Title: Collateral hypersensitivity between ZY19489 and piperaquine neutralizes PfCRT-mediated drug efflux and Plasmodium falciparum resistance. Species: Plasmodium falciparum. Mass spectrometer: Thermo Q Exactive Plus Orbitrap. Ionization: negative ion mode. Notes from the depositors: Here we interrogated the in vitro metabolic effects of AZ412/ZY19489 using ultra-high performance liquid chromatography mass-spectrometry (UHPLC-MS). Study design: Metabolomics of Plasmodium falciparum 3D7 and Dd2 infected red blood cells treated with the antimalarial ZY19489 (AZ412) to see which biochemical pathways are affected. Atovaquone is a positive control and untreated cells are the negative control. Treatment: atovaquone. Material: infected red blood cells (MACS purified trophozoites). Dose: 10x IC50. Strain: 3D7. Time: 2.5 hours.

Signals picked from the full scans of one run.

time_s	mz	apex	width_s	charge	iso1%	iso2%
1291	391.298	8.0e4	6	-	-	-
1291	404.312	6.9e4	13	-	-	-
1291	431.306	6.3e4	9	-	-	-
1292	344.282	7.1e4	7	-	-	-
1292	468.335	6.4e4	7	-	-	-
1292	528.477	3.1e5	7	1	32	-
1292	487.264	1.2e5	5	1	34	-
1292	539.445	6.5e4	11	-	-	-
1293	297.281	7.1e4	14	-	-	-
1293	332.225	6.5e4	11	-	-	-
1294	271.229	4.3e5	5	1	17	-
1294	485.434	1.1e5	22	1	31	-
1294	418.294	8.2e4	5	-	-	-
1294	349.251	7.3e4	7	-	-	-
1294	397.334	7.2e4	16	-	-	-
1294	483.275	6.0e4	5	-	-	-
1295	402.307	1.1e5	9	-	-	-
1295	500.409	1.1e5	9	-	-	-
1295	582.451	7.1e4	9	-	-	-
1295	313.240	1.1e5	15	-	-	-
1295	467.387	1.1e5	11	1	32	-
1295	552.404	7.2e4	29	-	-	-
1295	366.228	6.0e4	5	-	-	-
1295	380.213	5.8e4	4	-	-	-
1295	421.382	5.3e4	6	-	-	-
1296	346.242	4.2e5	5	1	17	-
1296	390.250	2.6e5	5	1	15	-
1296	611.156	1.3e5	5	1	39	-
1296	345.245	1.0e5	5	-	-	-
1296	457.358	9.0e4	7	-	-	-
1297	568.508	4.7e5	14	1	35	-
1297	389.253	1.2e5	5	-	-	-
1297	420.278	7.4e4	11	-	-	-
1297	783.698	7.3e4	4	-	-	-
1297	458.362	5.6e4	15	-	-	-
1297	554.456	1.8e5	7	1	32	-
1297	465.306	1.6e5	11	1	28	-
1297	785.702	1.5e5	5	1	43	-
1297	463.320	1.4e5	9	1	34	-
1297	531.424	7.0e4	5	-	-	-
1297	407.270	6.7e4	8	-	-	-
1298	381.233	1.6e5	5	-	-	-
1298	654.545	6.3e4	10	-	-	-
1298	849.781	5.9e4	4	-	-	-
1298	604.420	5.6e4	5	-	-	-
1298	855.792	3.9e5	5	1	54	18
1298	443.387	1.8e5	9	1	26	-
1298	877.773	1.4e5	5	1	56	-
1298	397.382	1.4e5	8	-	-	-
1298	503.425	1.3e5	6	1	33	-
1298	759.668	1.0e5	6	1	45	-
1298	561.408	9.6e4	6	-	-	-
1298	625.339	8.8e4	6	-	-	-
1298	485.351	7.9e4	7	1	43	-
1298	560.412	7.3e4	6	-	-	-
1298	630.526	7.1e4	14	-	-	-
1298	851.760	6.3e4	3	-	-	-
1299	286.240	3.7e5	7	1	18	-
1299	459.338	1.7e5	5	1	28	32
1299	416.285	1.4e5	8	-	-	-
1299	348.257	7.8e4	6	-	-	-
1299	392.265	7.4e4	7	-	-	-
1299	547.432	6.3e4	6	-	-	-
1299	421.346	6.3e4	15	-	-	-
1299	460.377	5.7e4	8	-	-	-
1299	605.415	5.4e4	4	-	-	-
1299	463.369	5.2e4	6	-	-	-
1299	395.366	1.8e5	7	1	32	-
1300	433.358	3.0e5	9	1	26	32
1300	806.739	2.6e5	5	1	56	16
1300	427.380	1.4e5	2	-	-	-
1300	441.371	1.3e5	20	-	-	-
1300	441.407	1.2e5	6	1	28	-
1300	449.340	1.1e5	8	-	-	-
1300	540.440	1.1e5	30	-	-	-
1300	460.291	1.0e5	8	-	-	-
1300	405.314	7.2e4	26	-	-	-
1300	426.373	6.3e4	17	-	-	-
1300	456.335	6.2e4	11	-	-	-
1301	743.490	7.8e4	24	1	46	-
1301	510.429	7.0e4	7	-	-	-
1301	453.408	5.8e4	6	-	-	-
1301	463.357	5.5e4	49	-	-	-
1301	759.569	5.4e4	39	-	-	-
1301	492.408	2.8e5	14	1	30	-
1301	373.272	1.6e5	6	-	-	-
1301	448.356	5.2e4	7	-	-	-
1302	424.346	5.4e5	7	1	28	-
1302	597.307	2.9e5	5	1	34	-
1302	378.339	2.8e5	7	1	27	-
1302	416.313	2.2e5	6	1	29	-
1302	357.314	1.9e5	8	1	21	-
1302	417.335	1.2e5	10	-	-	-
1302	769.506	8.7e4	42	-	-	-
1302	481.366	2.1e5	8	1	30	-
1302	338.272	1.6e5	6	1	24	-
1302	466.392	1.3e5	6	1	28	-
1302	395.246	1.0e5	5	-	-	-
1302	468.382	6.2e4	10	-	-	-
1303	452.340	8.0e4	18	-	-	-
1304	486.393	3.3e5	39	1	27	-
1304	470.398	1.4e5	9	1	30	-
1304	399.306	1.2e5	9	-	-	-
1304	425.377	8.2e4	7	-	-	-
1304	425.268	7.0e4	5	-	-	-
1304	662.612	6.9e4	5	1	40	-
1304	415.309	6.3e4	11	-	-	-
1304	478.319	6.0e4	5	-	-	-
1304	605.492	5.2e4	6	-	-	-
1304	500.372	1.3e5	16	1	31	-
1304	792.723	9.5e4	4	1	52	-
1304	507.346	5.9e4	8	-	-	-
1305	272.224	4.7e5	6	1	18	-
1305	442.367	1.5e5	7	1	30	-
1305	378.249	9.0e4	6	-	-	-
1305	425.260	8.2e4	5	-	-	-
1305	499.341	7.2e4	8	-	-	-
1305	295.240	6.6e4	6	-	-	-
1305	474.398	5.5e5	5	-	-	-
1305	519.401	4.3e5	5	1	25	-
1305	495.380	3.1e5	7	1	25	-
1305	518.405	2.1e5	5	-	-	-
1305	334.242	9.1e4	5	-	-	-
1305	317.261	8.1e4	5	-	-	-
1305	377.283	7.7e4	7	-	-	-
1305	478.392	7.6e4	14	-	-	-
1305	510.418	6.9e4	7	-	-	-
1306	509.364	4.3e5	5	1	23	-
1306	522.286	2.1e5	5	1	29	-
1306	827.761	7.6e4	4	1	45	-
1306	449.353	6.6e4	8	-	-	-
1307	455.424	5.5e5	6	1	30	-
1307	451.356	1.6e5	12	1	28	-
1307	473.398	7.2e4	15	-	-	-
1307	556.472	6.9e4	25	-	-	-
1307	561.448	6.4e4	6	-	-	-
1307	483.346	4.6e5	7	1	27	7
1307	517.441	1.0e5	6	1	33	-
1307	379.254	9.0e4	11	-	-	-
1307	388.294	6.7e4	11	-	-	-
1307	606.451	5.4e4	7	-	-	-
1308	428.315	4.1e5	7	1	22	-
1308	389.291	1.7e5	12	1	19	-
1308	459.338	1.6e5	6	1	27	28
1308	344.287	1.5e5	11	-	-	-
1308	365.269	1.2e5	11	1	23	-
1308	423.361	6.0e4	7	-	-	-
1308	552.440	7.3e4	7	-	-	-
1308	471.419	6.4e4	8	-	-	-
1309	299.260	1.0e5	6	-	-	-
1310	304.230	2.3e5	8	1	20	-
1310	554.493	2.1e5	10	1	37	-
1310	447.363	1.4e5	6	1	23	-
1310	359.293	1.4e5	17	1	23	-
1311	339.303	2.9e5	7	1	24	-
1311	340.251	8.1e4	7	-	-	-
1311	496.378	7.9e4	5	-	-	-
1311	553.388	5.5e4	9	-	-	-
1311	388.288	5.3e4	9	-	-	-
1311	450.325	5.3e4	6	-	-	-
1312	596.576	1.4e5	9	1	43	-
1313	531.457	5.6e5	9	1	30	5
1313	297.245	2.3e5	6	1	20	-
1313	559.435	1.6e5	6	1	31	-
1313	530.461	1.4e5	8	-	-	-
1313	392.330	5.9e4	6	-	-	-
1313	580.481	5.4e4	21	-	-	-
1313	425.304	1.5e5	7	1	24	-
1313	365.283	1.1e5	8	-	-	-
1313	408.314	1.0e5	6	1	25	-
1313	575.464	9.4e4	9	-	-	-
1313	565.428	9.3e4	9	1	33	-
1313	551.443	8.8e4	9	-	-	-
1313	412.309	5.4e4	18	-	-	-
1314	382.298	3.3e5	6	1	23	-
1314	351.223	2.5e5	6	1	19	-
1314	519.383	5.4e4	39	-	-	-
1315	447.326	9.5e4	7	1	28	-
1316	346.240	1.5e5	6	1	25	-
1316	653.305	7.5e4	6	-	-	-
1316	521.398	2.2e5	7	1	31	-
1316	343.268	2.1e5	10	1	22	-
1316	538.461	5.4e4	11	-	-	-
1316	342.271	5.2e4	9	-	-	-
1317	323.272	8.5e4	15	-	-	-
1317	445.359	7.6e4	7	-	-	-
1317	363.254	6.3e4	9	-	-	-
1318	484.378	4.0e5	7	1	29	-
1318	321.212	3.3e5	5	1	16	-
1318	406.346	1.7e5	10	1	28	-
1318	476.281	1.1e5	6	1	27	30
1318	433.359	1.0e5	7	-	-	-
1318	327.256	2.3e5	16	1	22	-
1318	393.351	7.0e4	21	-	-	-
1318	614.514	5.2e4	15	-	-	-
1319	485.362	3.5e5	7	1	27	-
1319	431.342	2.5e5	7	1	24	32
1319	444.346	1.1e5	7	-	-	-
1319	461.318	9.3e4	7	-	-	-
1319	391.311	8.0e4	8	-	-	-
